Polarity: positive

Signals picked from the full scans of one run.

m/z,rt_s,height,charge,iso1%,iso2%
227.983,262,2.4e7,-,-,-
199.988,262,9.3e6,1,7,-
303.884,265,2.7e6,1,9,-
186.981,268,1.6e6,-,-,-
227.983,271,2.7e7,-,-,-
304.891,271,1.8e6,-,-,-
199.029,271,1.8e6,-,-,-
226.012,271,1.7e6,-,-,-
254.949,271,1.6e6,-,-,-
186.956,274,1.1e7,1,4,-
199.988,274,7.3e6,-,-,-
447.347,274,4.2e6,-,-,-
184.985,274,2.4e6,-,-,-
145.369,274,1.3e6,-,-,-
282.910,281,2.4e6,1,9,-
264.934,281,1.7e6,-,-,-
254.949,281,1.7e6,-,-,-
145.369,281,1.4e6,-,-,-
236.939,284,7.9e6,1,4,5
419.316,284,7.8e6,-,-,-
182.985,284,5.6e6,1,10,-
447.347,284,4.4e6,-,-,-
223.988,287,1.5e6,-,-,-
199.986,290,1.5e6,-,-,-
228.986,293,1.8e6,-,-,-
236.939,296,7.8e6,-,-,-
419.316,296,7.3e6,-,-,-
184.985,303,2.1e6,1,13,74
303.884,306,2.7e6,-,-,-
225.987,306,1.6e6,-,-,-
145.368,309,1.5e6,-,-,-
223.988,309,1.5e6,-,-,-
420.319,312,2.2e6,-,-,-
226.012,312,1.6e6,-,-,-
236.939,315,7.4e6,1,4,-
182.985,318,4.8e6,1,8,43
204.967,318,1.5e6,-,-,-
227.983,322,2.7e7,1,6,-
199.988,322,7.0e6,-,-,-
448.350,322,1.4e6,1,19,-
538.127,325,4.3e6,1,21,11
264.933,325,1.7e6,-,-,-
225.987,328,1.7e6,-,-,-
223.988,328,1.6e6,-,-,-
214.004,328,1.5e6,-,-,-
236.939,331,6.9e6,1,4,-
282.910,331,2.6e6,-,-,-
227.981,331,1.8e6,-,-,-
254.949,331,1.7e6,-,-,-
182.985,334,4.6e6,-,-,-
481.106,334,3.5e6,1,17,12
199.988,337,9.2e6,-,-,-
311.124,337,5.7e6,1,15,-
264.934,337,1.5e6,-,-,-
182.985,340,4.6e6,-,-,-
303.884,340,2.9e6,-,-,-
226.012,340,1.5e6,-,-,-
199.988,344,9.7e6,-,-,-
419.316,344,7.2e6,-,-,-
447.347,344,4.5e6,-,-,-
227.983,347,2.8e7,-,-,-
303.884,347,1.7e6,-,-,-
205.097,350,5.8e7,1,2,-
205.096,350,1.7e7,1,6,-
188.071,350,7.4e6,1,9,-
394.124,350,4.8e6,1,18,49
237.087,350,2.1e6,-,-,-
598.218,350,1.6e6,-,-,-
396.132,350,1.6e6,-,-,-
394.119,353,3.4e6,1,25,8
216.541,356,5.2e6,-,-,-
197.064,356,2.6e6,-,-,-
420.573,356,1.7e6,2,48,-
394.128,359,7.9e7,1,16,6
420.584,359,1.5e7,2,32,-
413.101,359,3.6e6,2,33,-
197.066,359,3.5e6,-,-,-
447.039,359,2.5e6,2,38,-
787.248,359,2.1e6,1,25,-
131.378,359,2.0e6,3,18,-
420.583,362,1.4e7,2,36,-
420.580,362,3.7e6,2,30,-
244.536,362,2.1e6,2,25,-
448.047,362,1.4e6,1,28,24
216.541,366,2.7e6,-,-,-
337.106,369,3.7e6,1,31,10
419.316,369,1.5e6,1,21,-
235.180,372,2.0e7,1,3,-
394.126,372,9.1e6,-,-,-
394.120,372,3.1e6,1,11,-
235.180,375,2.4e7,-,-,-
186.956,375,5.4e6,-,-,-
205.097,375,2.3e6,-,-,-
227.983,378,1.3e7,-,-,-
186.956,378,1.5e6,-,-,-
394.128,381,6.3e7,-,-,-
182.985,381,5.0e6,1,4,-
282.910,381,1.6e6,-,-,-
186.956,384,1.7e6,1,22,-
254.949,384,1.3e6,-,-,-
